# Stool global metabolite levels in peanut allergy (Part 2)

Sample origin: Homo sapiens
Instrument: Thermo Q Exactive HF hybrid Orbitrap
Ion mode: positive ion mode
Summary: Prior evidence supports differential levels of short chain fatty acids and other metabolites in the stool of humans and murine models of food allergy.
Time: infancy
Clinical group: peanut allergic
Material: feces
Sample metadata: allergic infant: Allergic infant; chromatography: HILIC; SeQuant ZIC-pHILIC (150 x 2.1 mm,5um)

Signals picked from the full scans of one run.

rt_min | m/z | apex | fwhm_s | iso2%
7.25 | 180.1366 | 4.5e5 | 25 | -
7.25 | 258.1560 | 4.4e5 | 22 | -
7.25 | 211.0723 | 3.2e5 | 12 | -
7.25 | 196.0608 | 2.9e5 | 29 | -
7.25 | 227.1391 | 2.8e5 | 16 | -
7.25 | 337.1592 | 2.8e5 | 28 | -
7.25 | 259.1279 | 2.6e5 | 20 | -
7.25 | 156.0660 | 1.7e5 | 11 | -
7.25 | 397.1706 | 1.6e5 | 20 | -
7.25 | 315.1647 | 1.6e5 | 14 | -
7.25 | 408.2001 | 1.5e5 | 18 | -
7.25 | 144.0813 | 1.5e5 | 6 | -
7.28 | 164.0924 | 6.3e5 | 15 | -
7.28 | 167.0377 | 5.0e5 | 19 | -
7.28 | 114.0555 | 3.8e5 | 23 | -
7.28 | 233.1487 | 3.3e5 | 16 | -
7.28 | 189.0874 | 3.3e5 | 15 | -
7.28 | 139.0182 | 2.6e5 | 18 | -
7.28 | 190.0979 | 2.5e5 | 12 | -
7.28 | 179.0818 | 2.1e5 | 22 | -
7.28 | 413.2055 | 1.9e5 | 15 | -
7.28 | 202.1079 | 1.9e5 | 12 | -
7.28 | 324.1643 | 1.7e5 | 26 | -
7.28 | 282.1440 | 1.6e5 | 20 | -
7.28 | 180.0658 | 1.5e5 | 19 | -
7.30 | 147.0657 | 6.8e5 | 14 | -
7.30 | 186.1129 | 5.8e5 | 17 | -
7.30 | 218.1222 | 4.6e5 | 26 | -
7.30 | 239.0528 | 4.5e5 | 12 | -
7.30 | 215.1036 | 3.3e5 | 23 | -
7.30 | 208.1185 | 2.7e5 | 14 | -
7.30 | 219.0984 | 2.6e5 | 17 | -
7.30 | 129.0551 | 1.9e5 | 12 | -
7.30 | 263.1252 | 1.9e5 | 20 | -
7.30 | 300.0998 | 1.7e5 | 18 | -
7.30 | 148.0609 | 1.5e5 | 19 | -
7.30 | 216.0872 | 1.5e5 | 21 | -
7.30 | 246.1096 | 1.5e5 | 23 | -
7.30 | 243.0859 | 1.4e5 | 21 | -
7.32 | 303.1537 | 2.7e5 | 32 | -
7.32 | 259.1301 | 2.7e5 | 20 | -
7.35 | 172.0973 | 9.4e5 | 26 | -
7.35 | 219.0848 | 4.2e5 | 15 | -
7.35 | 239.0516 | 3.8e5 | 21 | -
7.35 | 144.9825 | 3.6e5 | 39 | -
7.35 | 282.1187 | 2.2e5 | 12 | -
7.35 | 210.0763 | 1.9e5 | 20 | -
7.35 | 213.0993 | 1.9e5 | 14 | -
7.35 | 268.1283 | 1.7e5 | 21 | -
7.35 | 214.1294 | 1.6e5 | 10 | -
7.35 | 263.1224 | 1.6e5 | 18 | -
7.38 | 170.0816 | 4.8e5 | 18 | -
7.38 | 219.0837 | 3.6e5 | 13 | -
7.38 | 214.1282 | 2.3e5 | 12 | -
7.38 | 235.1202 | 2.3e5 | 9 | -
7.38 | 133.0977 | 1.9e5 | 14 | -
7.38 | 243.0876 | 1.7e5 | 7 | -
7.38 | 300.1026 | 1.7e5 | 18 | -
7.38 | 169.0611 | 1.5e5 | 17 | -
7.40 | 132.1293 | 9.9e5 | 7 | -
7.40 | 104.0712 | 5.3e5 | 28 | -
7.40 | 139.0982 | 2.3e5 | 10 | -
7.40 | 111.0447 | 1.8e5 | 17 | -
7.40 | 298.1876 | 1.4e5 | 12 | -
7.42 | 198.0764 | 5.5e5 | 26 | -
7.42 | 268.1392 | 4.4e5 | 12 | -
7.42 | 268.1414 | 3.7e5 | 15 | -
7.42 | 186.1132 | 2.7e5 | 4 | -
7.42 | 144.9828 | 2.6e5 | 14 | -
7.42 | 188.1117 | 2.5e5 | 12 | -
7.42 | 182.0674 | 2.4e5 | 17 | -
7.42 | 186.0765 | 2.4e5 | 19 | -
7.42 | 138.0306 | 1.8e5 | 11 | -
7.42 | 328.1949 | 1.6e5 | 11 | -
7.42 | 282.1464 | 1.5e5 | 9 | -
7.42 | 209.0917 | 1.4e5 | 9 | -
7.45 | 126.0666 | 9.6e5 | 14 | -
7.45 | 217.0974 | 7.9e5 | 8 | -
7.45 | 217.1554 | 7.4e5 | 26 | -
7.45 | 218.1021 | 6.6e5 | 29 | -
7.45 | 114.0919 | 4.5e5 | 24 | -
7.45 | 182.0681 | 3.5e5 | 17 | -
7.45 | 303.1566 | 2.8e5 | 20 | -
7.45 | 225.1245 | 2.8e5 | 18 | -
7.45 | 248.1118 | 2.6e5 | 25 | -
7.45 | 248.1141 | 2.3e5 | 28 | -
7.45 | 213.0865 | 2.3e5 | 31 | -
7.45 | 225.1226 | 2.1e5 | 21 | -
7.45 | 213.0996 | 1.7e5 | 9 | -
7.45 | 328.1986 | 1.6e5 | 11 | -
7.45 | 288.1543 | 1.6e5 | 25 | -
7.45 | 324.1311 | 1.5e5 | 12 | -
7.47 | 378.1935 | 7.2e5 | 30 | -
7.47 | 217.1542 | 5.0e5 | 24 | -
7.47 | 350.1622 | 1.8e5 | 13 | -
7.47 | 298.1849 | 1.6e5 | 8 | -
7.47 | 307.1857 | 1.5e5 | 11 | -
7.47 | 213.1072 | 1.5e5 | 11 | -
7.47 | 460.3108 | 1.4e5 | 9 | -
7.50 | 89.1082 | 3.1e5 | 14 | -
7.50 | 213.0879 | 2.1e5 | 26 | -
7.50 | 210.0769 | 1.9e5 | 15 | -
7.50 | 442.2278 | 1.8e5 | 9 | -
7.53 | 221.0913 | 4.6e5 | 22 | -
7.53 | 260.1118 | 3.5e5 | 27 | -
7.53 | 139.0981 | 1.9e5 | 11 | -
7.53 | 303.1678 | 1.9e5 | 21 | -
7.53 | 111.0447 | 1.6e5 | 12 | -
7.56 | 349.1620 | 1.0e6 | 18 | -
7.56 | 205.1192 | 5.8e5 | 11 | -
7.56 | 198.0769 | 5.8e5 | 13 | -
7.56 | 119.0166 | 3.6e5 | 20 | -
7.56 | 360.2115 | 3.6e5 | 17 | -
7.56 | 135.1018 | 3.4e5 | 44 | -
7.56 | 216.0970 | 3.3e5 | 14 | -
7.56 | 500.2378 | 3.3e5 | 24 | -
7.56 | 72.0816 | 3.2e5 | 17 | -
7.56 | 239.1013 | 3.1e5 | 41 | -
7.56 | 651.3055 | 2.2e5 | 14 | -
7.56 | 347.1914 | 2.2e5 | 11 | -
7.56 | 410.2025 | 2.1e5 | 8 | -
7.56 | 276.1541 | 1.7e5 | 12 | -
7.56 | 152.0711 | 1.6e5 | 14 | -
7.56 | 139.0225 | 1.6e5 | 11 | -
7.56 | 182.0274 | 1.6e5 | 19 | -
7.58 | 217.0976 | 9.6e5 | 14 | -
7.58 | 349.1591 | 8.7e5 | 22 | -
7.58 | 360.2145 | 5.1e5 | 9 | -
7.58 | 268.1202 | 4.7e5 | 13 | -
7.58 | 500.2331 | 3.9e5 | 24 | -
7.58 | 260.1143 | 3.6e5 | 17 | -
7.58 | 216.0989 | 3.5e5 | 19 | -
7.58 | 132.0856 | 3.5e5 | 30 | -
7.58 | 262.1662 | 2.4e5 | 14 | -
7.58 | 135.1099 | 2.4e5 | 9 | -
7.58 | 361.2062 | 1.8e5 | 14 | -
7.58 | 390.1647 | 1.7e5 | 8 | -
7.58 | 384.1457 | 1.6e5 | 8 | -
7.58 | 333.1782 | 1.6e5 | 17 | -
7.58 | 631.3341 | 1.5e5 | 6 | -
7.61 | 312.1096 | 6.1e5 | 17 | -
7.61 | 268.1224 | 4.6e5 | 16 | -
7.61 | 132.0471 | 4.2e5 | 16 | -
7.61 | 190.1080 | 4.1e5 | 9 | -
7.61 | 169.0975 | 4.0e5 | 6 | -
7.61 | 182.0819 | 3.1e5 | 11 | -
7.61 | 133.0776 | 2.6e5 | 23 | -
7.61 | 417.1958 | 2.4e5 | 14 | -
7.61 | 131.7436 | 2.3e5 | 19 | -
7.61 | 260.1233 | 2.1e5 | 9 | -
7.61 | 226.1183 | 2.0e5 | 14 | -
7.61 | 132.1953 | 1.8e5 | 17 | -
7.61 | 229.1080 | 1.6e5 | 19 | -
7.64 | 131.7422 | 7.5e5 | 11 | -
7.64 | 312.1125 | 6.3e5 | 14 | -
7.64 | 221.0931 | 5.7e5 | 17 | -
7.64 | 132.1573 | 5.0e5 | 23 | -
7.64 | 138.1160 | 3.7e5 | 19 | -
7.64 | 239.1038 | 3.4e5 | 16 | -
7.64 | 441.2366 | 2.9e5 | 21 | -
7.64 | 376.2314 | 2.8e5 | 13 | -
7.64 | 133.1328 | 2.8e5 | 14 | -
7.64 | 200.1033 | 2.8e5 | 11 | -
7.64 | 443.2164 | 2.6e5 | 37 | -
7.64 | 365.2128 | 2.5e5 | 9 | -
7.64 | 276.1090 | 1.8e5 | 18 | -
7.64 | 288.1567 | 1.7e5 | 23 | -
7.66 | 453.1965 | 9.2e5 | 11 | -
7.66 | 339.1681 | 8.6e5 | 14 | -
7.66 | 230.1578 | 8.0e5 | 61 | -
7.66 | 346.1382 | 5.6e5 | 11 | -
7.66 | 276.1067 | 3.5e5 | 16 | -
7.66 | 86.1115 | 3.1e5 | 14 | -
7.66 | 319.1391 | 2.8e5 | 14 | -
7.66 | 584.2898 | 2.6e5 | 5 | -
7.66 | 254.1124 | 2.3e5 | 8 | -
7.66 | 187.0847 | 2.0e5 | 8 | -
7.66 | 273.1454 | 1.8e5 | 31 | -
7.66 | 131.8936 | 1.5e5 | 11 | -
7.68 | 144.1023 | 8.7e5 | 18 | -
7.68 | 294.1170 | 6.3e5 | 14 | -
7.68 | 354.1642 | 5.7e5 | 15 | -
7.68 | 218.1218 | 4.5e5 | 16 | -
7.68 | 246.1543 | 4.1e5 | 21 | -
7.68 | 182.0813 | 3.7e5 | 21 | -
7.68 | 207.0807 | 3.4e5 | 8 | -
7.68 | 443.2119 | 3.3e5 | 18 | -
7.68 | 367.1696 | 3.1e5 | 12 | -
7.68 | 412.1819 | 3.0e5 | 5 | -
7.68 | 415.1810 | 2.6e5 | 6 | -
7.68 | 330.1644 | 2.6e5 | 8 | -
7.68 | 188.1114 | 2.5e5 | 12 | -
7.68 | 427.1992 | 2.4e5 | 8 | -
7.68 | 227.1642 | 2.0e5 | 8 | -
7.68 | 429.1972 | 2.0e5 | 13 | -
7.68 | 233.1328 | 1.9e5 | 11 | -
7.68 | 222.0963 | 1.9e5 | 14 | -
7.68 | 220.1193 | 1.8e5 | 6 | -
7.68 | 86.3577 | 1.7e5 | 18 | -
7.68 | 335.1448 | 1.5e5 | 21 | -
7.71 | 267.1328 | 1.0e6 | 12 | -
7.71 | 356.1436 | 9.8e5 | 10 | -
7.71 | 150.0778 | 9.7e5 | 13 | -
7.71 | 192.0868 | 7.9e5 | 13 | -
7.71 | 249.0835 | 7.2e5 | 15 | -
7.71 | 354.1675 | 7.0e5 | 18 | -
7.71 | 294.1197 | 5.2e5 | 10 | -
7.71 | 346.1415 | 4.9e5 | 16 | -
7.71 | 413.2020 | 3.5e5 | 11 | -
7.71 | 283.1278 | 2.4e5 | 22 | -
7.71 | 219.0983 | 2.1e5 | 12 | -
7.71 | 110.0716 | 1.6e5 | 12 | -
7.74 | 267.1353 | 9.3e5 | 13 | -
7.74 | 356.1471 | 8.9e5 | 8 | -
7.74 | 249.0860 | 7.3e5 | 8 | -
7.74 | 132.0868 | 6.1e5 | 10 | -
7.74 | 367.1629 | 4.6e5 | 14 | -
7.74 | 104.0712 | 3.8e5 | 21 | -
7.74 | 500.1229 | 3.4e5 | 13 | -
7.74 | 130.0763 | 3.2e5 | 9 | -
7.74 | 379.1732 | 2.8e5 | 18 | -
7.74 | 276.1562 | 2.7e5 | 10 | -
7.74 | 278.1222 | 1.6e5 | 13 | -
7.74 | 293.1327 | 1.6e5 | 16 | -
7.77 | 130.0235 | 7.1e5 | 12 | -
7.77 | 147.0768 | 6.7e5 | 13 | -
7.77 | 141.0486 | 5.7e5 | 14 | -
7.77 | 141.0826 | 5.0e5 | 15 | -
7.77 | 367.1596 | 4.9e5 | 9 | -
7.77 | 283.1303 | 2.7e5 | 28 | -
7.77 | 200.0924 | 2.6e5 | 10 | -
7.80 | 230.1586 | 9.9e5 | 82 | -
7.80 | 267.1102 | 9.6e5 | 17 | -
7.80 | 141.1264 | 7.0e5 | 9 | -
7.80 | 192.0874 | 7.0e5 | 13 | -
7.80 | 140.6699 | 5.7e5 | 18 | -
7.80 | 281.1243 | 4.9e5 | 10 | -
7.80 | 188.1116 | 4.6e5 | 17 | -
7.80 | 260.0951 | 4.4e5 | 12 | -
7.80 | 148.0429 | 4.4e5 | 9 | -
7.80 | 123.0310 | 4.0e5 | 7 | -
7.80 | 379.1694 | 3.8e5 | 13 | -
7.80 | 142.0500 | 3.4e5 | 17 | -
7.80 | 318.1663 | 3.2e5 | 17 | -
7.80 | 296.1338 | 2.7e5 | 18 | -
7.80 | 390.1594 | 2.6e5 | 15 | -
7.80 | 240.0867 | 2.5e5 | 12 | -
7.80 | 123.0805 | 2.2e5 | 7 | -
7.83 | 232.1303 | 9.8e5 | 23 | -
7.83 | 267.1076 | 9.6e5 | 15 | -
7.83 | 122.0717 | 9.2e5 | 12 | -
7.83 | 148.0608 | 8.1e5 | 15 | -
7.83 | 140.6687 | 6.6e5 | 10 | -
7.83 | 141.4651 | 5.1e5 | 8 | -
7.83 | 203.1389 | 5.1e5 | 8 | -
7.83 | 268.1053 | 4.8e5 | 15 | -
7.83 | 268.1030 | 4.2e5 | 13 | -
7.83 | 160.0970 | 3.7e5 | 10 | -
7.83 | 445.2278 | 3.4e5 | 17 | -
7.83 | 262.1403 | 3.0e5 | 10 | -
7.83 | 167.0820 | 2.7e5 | 20 | -
7.83 | 308.1337 | 2.6e5 | 13 | -
7.83 | 468.2180 | 2.4e5 | 8 | -
7.86 | 162.0554 | 7.8e5 | 14 | -
7.86 | 171.1133 | 5.6e5 | 17 | -
7.86 | 141.0054 | 5.1e5 | 12 | -
7.86 | 169.0977 | 4.6e5 | 23 | -
7.86 | 130.0774 | 4.2e5 | 15 | -
7.86 | 132.0663 | 3.0e5 | 8 | -
7.86 | 184.0973 | 2.6e5 | 10 | -
7.86 | 141.4330 | 1.9e5 | 12 | -
7.88 | 201.0876 | 7.3e5 | 10 | -
7.88 | 178.1078 | 7.1e5 | 18 | -
7.88 | 141.4633 | 4.0e5 | 10 | -
7.88 | 401.2016 | 3.9e5 | 20 | -
7.88 | 277.1773 | 2.9e5 | 18 | -
7.88 | 129.0552 | 2.7e5 | 17 | -
7.88 | 239.1139 | 2.1e5 | 9 | -
7.91 | 291.0995 | 9.8e5 | 14 | -
7.91 | 321.0785 | 8.0e5 | 21 | -
7.91 | 344.1836 | 7.6e5 | 25 | -
7.91 | 344.1801 | 6.0e5 | 38 | -
7.91 | 174.0765 | 4.9e5 | 12 | -
7.91 | 203.1400 | 4.4e5 | 14 | -
7.91 | 190.1077 | 3.6e5 | 10 | -
7.91 | 431.1929 | 3.3e5 | 14 | -
7.91 | 337.1587 | 3.2e5 | 8 | -
7.91 | 365.1542 | 2.9e5 | 19 | -
7.91 | 254.1128 | 2.7e5 | 19 | -
7.91 | 277.1747 | 2.6e5 | 13 | -
7.91 | 233.1487 | 2.5e5 | 12 | -
7.91 | 86.1119 | 2.4e5 | 20 | -
7.91 | 776.2936 | 2.0e5 | 12 | -
7.91 | 96.2219 | 2.0e5 | 20 | -
7.94 | 281.0856 | 6.5e5 | 21 | -
7.94 | 336.1831 | 6.3e5 | 12 | -
7.94 | 281.0881 | 5.9e5 | 19 | -
7.94 | 339.1540 | 4.2e5 | 19 | -
7.94 | 339.1569 | 3.7e5 | 12 | -
7.94 | 337.1412 | 3.7e5 | 14 | -
7.94 | 191.1031 | 3.6e5 | 7 | -
7.94 | 290.1702 | 3.5e5 | 12 | -
7.94 | 209.0630 | 3.5e5 | 14 | -
7.94 | 196.0966 | 3.2e5 | 15 | -
7.94 | 222.0984 | 2.6e5 | 8 | -
7.94 | 221.1129 | 2.5e5 | 12 | -
7.94 | 385.1695 | 2.4e5 | 5 | -
7.94 | 221.1144 | 2.4e5 | 10 | -
7.94 | 182.0927 | 2.2e5 | 8 | -
7.94 | 157.0978 | 2.1e5 | 9 | -
7.94 | 235.1199 | 1.9e5 | 15 | -
7.94 | 133.1330 | 1.8e5 | 17 | -
7.94 | 258.1445 | 1.8e5 | 9 | -
7.94 | 319.1388 | 1.8e5 | 17 | -
7.97 | 196.0603 | 5.0e5 | 9 | -
7.97 | 147.0654 | 4.0e5 | 15 | -
7.97 | 204.0339 | 3.4e5 | 12 | -
7.97 | 345.2512 | 3.4e5 | 22 | -
7.97 | 315.1566 | 2.6e5 | 15 | -
7.97 | 144.9823 | 2.6e5 | 15 | -
7.97 | 281.1410 | 2.4e5 | 26 | -
7.97 | 149.0927 | 2.3e5 | 9 | -
7.97 | 220.1176 | 2.3e5 | 21 | -
7.97 | 263.1616 | 1.9e5 | 17 | -
7.97 | 233.1509 | 1.8e5 | 10 | -
7.99 | 69.0707 | 1.0e6 | 17 | -
7.99 | 132.0476 | 4.1e5 | 14 | -
7.99 | 196.0980 | 3.2e5 | 14 | -
7.99 | 320.1800 | 3.2e5 | 14 | -
7.99 | 257.1143 | 3.0e5 | 28 | -
7.99 | 148.0971 | 2.7e5 | 9 | -
7.99 | 132.4623 | 2.6e5 | 46 | -
7.99 | 332.1803 | 2.5e5 | 34 | -
7.99 | 212.1118 | 2.3e5 | 24 | -
7.99 | 262.1297 | 2.3e5 | 19 | -
7.99 | 84.0815 | 2.1e5 | 7 | -
7.99 | 412.2180 | 2.0e5 | 19 | -
7.99 | 427.2019 | 1.8e5 | 12 | -
7.99 | 87.0942 | 1.7e5 | 9 | -
8.02 | 133.0995 | 1.0e6 | 17 | -
8.02 | 317.1258 | 4.8e5 | 15 | -
8.02 | 337.1376 | 4.2e5 | 12 | -
8.02 | 320.1833 | 3.8e5 | 9 | -
8.02 | 132.0773 | 3.6e5 | 5 | -
8.02 | 86.1113 | 3.2e5 | 20 | -
8.02 | 135.1017 | 2.6e5 | 36 | -
8.02 | 131.7436 | 2.5e5 | 21 | -
8.02 | 172.0605 | 1.6e5 | 10 | -
8.02 | 173.0671 | 1.5e5 | 9 | -
8.02 | 228.0866 | 1.4e5 | 9 | -
8.06 | 166.0869 | 9.3e5 | 39 | -
8.06 | 208.1189 | 6.1e5 | 26 | -
8.06 | 171.1133 | 4.4e5 | 52 | -
8.06 | 345.2482 | 3.4e5 | 26 | -
8.06 | 472.2015 | 2.6e5 | 16 | -
8.06 | 186.0878 | 2.3e5 | 5 | -
8.06 | 131.7707 | 2.2e5 | 15 | -
8.06 | 95.0611 | 1.8e5 | 5 | -
8.06 | 132.4348 | 1.8e5 | 15 | -
8.06 | 262.1277 | 1.7e5 | 21 | -
8.06 | 319.1420 | 1.5e5 | 14 | -
8.06 | 392.1684 | 1.5e5 | 9 | -
8.08 | 211.1087 | 6.5e5 | 7 | -
8.08 | 208.1172 | 5.6e5 | 26 | -
8.08 | 196.0612 | 5.2e5 | 21 | -
8.08 | 160.0742 | 4.9e5 | 10 | -
8.08 | 257.1117 | 3.8e5 | 20 | -
8.08 | 269.1144 | 3.8e5 | 20 | -
8.08 | 118.1096 | 3.7e5 | 20 | -
8.08 | 326.1804 | 3.1e5 | 14 | -
8.08 | 249.1222 | 2.5e5 | 19 | -
8.08 | 472.2058 | 2.5e5 | 10 | -
8.08 | 178.0538 | 2.3e5 | 8 | -
8.08 | 405.2002 | 2.2e5 | 14 | -
8.08 | 326.1221 | 1.8e5 | 18 | -
8.08 | 287.1341 | 1.7e5 | 5 | -
8.08 | 248.1125 | 1.6e5 | 14 | -
8.08 | 105.0430 | 1.4e5 | 14 | -
8.11 | 232.1171 | 7.8e5 | 17 | -
8.11 | 358.1361 | 6.6e5 | 22 | -
8.11 | 173.1292 | 5.5e5 | 14 | -
8.11 | 292.1377 | 4.8e5 | 29 | -
8.11 | 187.0715 | 2.3e5 | 10 | -
8.11 | 326.1826 | 2.1e5 | 12 | -
8.11 | 363.0899 | 1.9e5 | 10 | -
8.11 | 312.1460 | 1.9e5 | 8 | -
8.11 | 301.1496 | 1.7e5 | 12 | -
8.11 | 295.1398 | 1.7e5 | 8 | -
8.11 | 267.1268 | 1.7e5 | 15 | -
8.11 | 135.0442 | 1.6e5 | 15 | -
8.11 | 442.1914 | 1.5e5 | 10 | -
8.11 | 90.0555 | 1.5e5 | 8 | -
8.14 | 289.1408 | 7.5e5 | 17 | -
8.14 | 232.1191 | 6.1e5 | 22 | -
8.14 | 249.1244 | 1.8e5 | 8 | -
8.14 | 239.1491 | 1.7e5 | 16 | -
8.14 | 326.1254 | 1.6e5 | 10 | -
8.14 | 323.0964 | 1.5e5 | 16 | -
8.14 | 441.2376 | 1.5e5 | 29 | -
8.14 | 294.1173 | 1.4e5 | 14 | -
